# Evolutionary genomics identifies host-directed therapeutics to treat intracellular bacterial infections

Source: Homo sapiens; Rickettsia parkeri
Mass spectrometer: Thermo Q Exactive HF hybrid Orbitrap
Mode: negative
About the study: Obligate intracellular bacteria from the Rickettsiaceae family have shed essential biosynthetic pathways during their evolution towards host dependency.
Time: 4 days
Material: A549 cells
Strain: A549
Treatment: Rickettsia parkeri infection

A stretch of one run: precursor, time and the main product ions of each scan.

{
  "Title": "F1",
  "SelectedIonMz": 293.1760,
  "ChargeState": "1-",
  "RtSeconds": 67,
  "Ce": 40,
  "peaks": [[96.959, 22], [136.089, 37], [192.072, 8], [192.116, 29], [193.159, 61], [220.147, 38], [221.154, 100], [236.105, 65], [249.186, 25], [293.178, 68]]
}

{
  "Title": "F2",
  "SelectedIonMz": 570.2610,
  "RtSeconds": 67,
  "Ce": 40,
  "peaks": [[62.963, 7], [301.762, 5], [301.799, 14], [443.667, 4], [465.507, 4], [469.251, 11], [485.282, 100], [486.286, 18], [570.261, 25]]
}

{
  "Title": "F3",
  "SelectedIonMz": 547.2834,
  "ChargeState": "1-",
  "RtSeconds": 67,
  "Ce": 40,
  "peaks": [[68.902, 20], [80.952, 19], [128.927, 19], [301.772, 34], [301.811, 40], [485.281, 100], [537.685, 28]]
}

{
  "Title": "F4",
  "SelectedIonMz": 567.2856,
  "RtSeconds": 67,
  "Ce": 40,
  "peaks": [[53.920, 4], [62.963, 4], [301.773, 3], [301.808, 3], [324.989, 3], [469.255, 9], [485.283, 100], [518.804, 4], [550.261, 3]]
}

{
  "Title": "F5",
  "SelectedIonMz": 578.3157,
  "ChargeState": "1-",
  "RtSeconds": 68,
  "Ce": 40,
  "peaks": [[71.055, 5], [245.931, 5], [301.783, 14], [469.254, 9], [474.700, 6], [485.282, 100]]
}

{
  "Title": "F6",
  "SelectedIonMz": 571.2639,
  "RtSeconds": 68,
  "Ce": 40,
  "peaks": [[66.967, 6], [69.929, 6], [97.866, 6], [301.781, 12], [307.701, 6], [470.257, 12], [486.288, 100], [487.291, 12], [571.264, 22]]
}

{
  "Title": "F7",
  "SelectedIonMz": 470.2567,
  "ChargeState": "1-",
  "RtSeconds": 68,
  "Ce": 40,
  "peaks": [[56.055, 17], [168.096, 17], [301.792, 78], [330.182, 19], [470.256, 100]]
}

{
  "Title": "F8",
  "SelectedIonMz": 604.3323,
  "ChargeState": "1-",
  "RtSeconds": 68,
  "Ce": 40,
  "peaks": [[50.985, 10], [61.885, 10], [222.950, 11], [301.790, 30], [447.354, 10], [485.282, 100]]
}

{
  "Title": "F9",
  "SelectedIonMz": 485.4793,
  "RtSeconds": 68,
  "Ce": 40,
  "peaks": [[53.919, 20], [53.923, 13], [62.963, 56], [78.958, 23], [280.124, 18], [421.313, 24], [428.211, 5], [455.233, 5], [469.251, 100], [470.261, 6]]
}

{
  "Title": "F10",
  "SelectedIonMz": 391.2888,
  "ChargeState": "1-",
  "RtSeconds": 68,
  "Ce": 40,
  "peaks": [[59.013, 100], [95.971, 4], [108.018, 3], [301.780, 5], [332.227, 3], [339.364, 4], [376.153, 4]]
}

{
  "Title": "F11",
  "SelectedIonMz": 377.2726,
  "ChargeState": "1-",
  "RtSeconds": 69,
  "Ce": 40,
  "peaks": [[55.054, 17], [61.049, 19], [301.779, 100], [301.820, 24]]
}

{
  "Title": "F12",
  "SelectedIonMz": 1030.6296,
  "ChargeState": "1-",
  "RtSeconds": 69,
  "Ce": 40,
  "peaks": [[78.958, 4], [254.868, 3], [260.004, 3], [299.254, 4], [301.779, 16], [469.253, 9], [470.254, 8], [485.283, 100], [485.362, 5], [486.287, 89]]
}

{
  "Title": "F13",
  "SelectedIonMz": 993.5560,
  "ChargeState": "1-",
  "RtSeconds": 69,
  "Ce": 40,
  "peaks": [[78.958, 3], [193.106, 3], [301.805, 4], [469.252, 11], [485.282, 100], [993.558, 28]]
}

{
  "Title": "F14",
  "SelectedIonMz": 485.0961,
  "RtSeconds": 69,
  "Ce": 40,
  "peaks": [[53.919, 21], [53.923, 12], [62.963, 48], [78.958, 16], [280.123, 19], [421.313, 20], [455.236, 6], [469.251, 100], [469.324, 6], [470.252, 5]]
}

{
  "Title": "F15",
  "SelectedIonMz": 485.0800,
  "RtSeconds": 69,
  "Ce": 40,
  "peaks": [[53.919, 19], [53.923, 13], [62.963, 52], [78.958, 21], [280.124, 26], [301.803, 13], [421.312, 15], [428.212, 6], [469.251, 100], [470.256, 6]]
}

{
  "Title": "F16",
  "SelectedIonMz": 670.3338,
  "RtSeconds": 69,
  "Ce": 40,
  "peaks": [[92.984, 15], [167.966, 18], [265.900, 16], [301.794, 35], [485.281, 100]]
}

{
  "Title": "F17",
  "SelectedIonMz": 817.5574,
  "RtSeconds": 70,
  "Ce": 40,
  "peaks": [[301.783, 45], [485.284, 100], [544.028, 27], [784.282, 30]]
}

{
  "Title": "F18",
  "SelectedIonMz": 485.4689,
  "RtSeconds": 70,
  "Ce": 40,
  "peaks": [[53.920, 23], [53.923, 12], [62.963, 58], [78.958, 19], [280.124, 20], [301.783, 12], [421.313, 22], [455.238, 7], [469.251, 100]]
}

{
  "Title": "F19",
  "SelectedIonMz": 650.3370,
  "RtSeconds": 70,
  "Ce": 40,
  "peaks": [[301.793, 18], [469.253, 10], [485.283, 100], [486.285, 31]]
}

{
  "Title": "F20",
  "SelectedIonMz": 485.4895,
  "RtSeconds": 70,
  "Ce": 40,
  "peaks": [[53.919, 25], [53.923, 15], [62.963, 51], [78.958, 24], [280.123, 20], [301.784, 6], [421.311, 27], [455.234, 7], [469.251, 100]]
}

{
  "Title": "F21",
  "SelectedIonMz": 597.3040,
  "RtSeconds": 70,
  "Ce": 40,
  "peaks": [[78.958, 52], [96.969, 13], [152.995, 40], [207.125, 14], [241.012, 23], [281.249, 54], [301.778, 18], [485.284, 25], [486.289, 20], [597.306, 100]]
}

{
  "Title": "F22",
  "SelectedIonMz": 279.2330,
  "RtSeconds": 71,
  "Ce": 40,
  "peaks": [[66.048, 6], [140.101, 6], [162.078, 6], [184.141, 6], [213.797, 6], [279.233, 100]]
}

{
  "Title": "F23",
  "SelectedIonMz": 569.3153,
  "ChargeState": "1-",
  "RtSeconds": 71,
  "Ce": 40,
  "peaks": [[71.914, 12], [121.023, 10], [149.002, 11], [485.282, 100]]
}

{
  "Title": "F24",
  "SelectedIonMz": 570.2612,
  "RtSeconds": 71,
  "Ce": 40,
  "peaks": [[60.010, 13], [179.077, 15], [301.806, 34], [302.212, 16], [485.282, 100], [486.288, 19]]
}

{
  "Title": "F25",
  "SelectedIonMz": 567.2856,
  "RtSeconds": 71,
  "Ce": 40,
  "peaks": [[71.036, 12], [130.904, 12], [301.781, 19], [485.283, 100]]
}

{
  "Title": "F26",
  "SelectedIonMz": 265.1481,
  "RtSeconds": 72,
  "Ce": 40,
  "peaks": [[96.905, 6], [96.959, 83], [142.066, 6], [154.996, 6], [256.989, 6], [265.148, 100]]
}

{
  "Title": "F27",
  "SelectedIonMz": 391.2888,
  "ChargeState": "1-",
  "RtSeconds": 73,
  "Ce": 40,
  "peaks": [[59.013, 100], [301.782, 7], [331.270, 3]]
}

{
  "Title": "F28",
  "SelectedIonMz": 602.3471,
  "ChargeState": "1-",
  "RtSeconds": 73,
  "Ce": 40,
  "peaks": [[91.928, 25], [111.988, 25], [168.107, 25], [301.782, 49], [303.234, 100], [435.909, 28]]
}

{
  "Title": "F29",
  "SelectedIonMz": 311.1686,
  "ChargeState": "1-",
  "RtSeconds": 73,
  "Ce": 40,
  "peaks": [[136.155, 7], [183.012, 32], [239.076, 7], [301.803, 9], [311.169, 100]]
}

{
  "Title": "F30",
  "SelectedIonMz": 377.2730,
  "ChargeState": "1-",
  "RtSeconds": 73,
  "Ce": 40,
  "peaks": [[71.865, 30], [74.772, 31], [84.974, 29], [177.733, 33], [301.804, 100], [369.156, 32]]
}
